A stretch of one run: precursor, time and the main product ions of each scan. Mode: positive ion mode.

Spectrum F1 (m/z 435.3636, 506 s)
<peaks>
• 98.984:999
• 182.043:55
• 191.108:59
• 195.000:71
• 196.982:57
• 197.010:73
• 199.167:85
• 291.009:89
• 433.295:181
• 433.380:108
</peaks>

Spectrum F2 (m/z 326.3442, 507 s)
<peaks>
• 79.057:67
• 97.032:49
• 117.074:43
• 137.022:49
• 145.102:65
• 217.116:43
• 266.285:49
• 284.293:999
• 285.296:254
• 324.365:43
</peaks>

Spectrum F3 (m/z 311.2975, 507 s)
<peaks>
• 85.099:72
• 117.091:69
• 129.127:60
• 270.280:60
• 291.304:60
• 309.268:57
• 311.295:999
</peaks>

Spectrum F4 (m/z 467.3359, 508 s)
<peaks>
• 109.102:117
• 149.132:112
• 155.011:58
• 181.078:58
• 183.170:58
• 203.179:48
• 227.204:259
• 233.220:94
• 239.148:69
• 467.332:999
</peaks>

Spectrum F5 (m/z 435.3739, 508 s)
<peaks>
• 95.085:46
• 98.984:999
• 116.995:41
• 121.011:65
• 165.087:41
• 194.988:46
• 197.010:68
• 199.174:103
• 213.993:41
• 433.297:87
</peaks>

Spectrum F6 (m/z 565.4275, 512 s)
<peaks>
• 133.088:298
• 227.203:364
• 282.277:186
• 283.263:601
• 310.311:289
• 311.296:999
• 312.297:278
• 327.327:155
• 549.446:189
• 550.436:126
</peaks>

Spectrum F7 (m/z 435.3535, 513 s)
<peaks>
• 98.984:999
• 108.079:63
• 197.007:40
• 252.182:47
• 267.166:40
• 283.260:47
• 294.318:42
• 309.225:46
• 433.300:189
• 435.356:70
</peaks>

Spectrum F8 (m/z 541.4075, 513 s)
<peaks>
• 87.045:42
• 117.096:49
• 199.130:30
• 231.113:31
• 256.262:46
• 282.278:59
• 283.265:105
• 538.537:50
• 539.388:76
• 541.406:999
</peaks>

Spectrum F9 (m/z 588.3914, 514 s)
<peaks>
• 115.112:66
• 117.090:73
• 199.168:89
• 227.200:999
• 228.208:152
• 255.231:54
• 585.445:68
• 585.903:80
• 586.402:71
• 588.387:512
</peaks>

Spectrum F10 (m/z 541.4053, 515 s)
<peaks>
• 87.043:138
• 133.084:143
• 214.154:91
• 227.042:69
• 227.200:385
• 255.245:104
• 283.283:65
• 319.147:63
• 538.429:115
• 541.407:999
</peaks>

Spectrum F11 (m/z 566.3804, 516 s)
<peaks>
• 183.177:90
• 195.148:91
• 227.200:999
• 228.206:247
• 233.171:91
• 255.232:93
• 282.282:111
• 309.276:117
• 310.314:151
• 564.399:151
</peaks>

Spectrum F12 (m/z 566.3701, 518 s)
<peaks>
• 83.087:59
• 227.202:481
• 228.204:83
• 283.260:55
• 283.282:50
• 310.310:60
• 311.301:62
• 563.898:73
• 564.384:63
• 566.374:999
</peaks>

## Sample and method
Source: Homo sapiens
MS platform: maXis
Study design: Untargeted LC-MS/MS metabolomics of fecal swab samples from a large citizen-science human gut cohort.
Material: feces
Extract: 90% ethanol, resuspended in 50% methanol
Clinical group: healthy
Dataset: AmericanGut3K dataset
Accession: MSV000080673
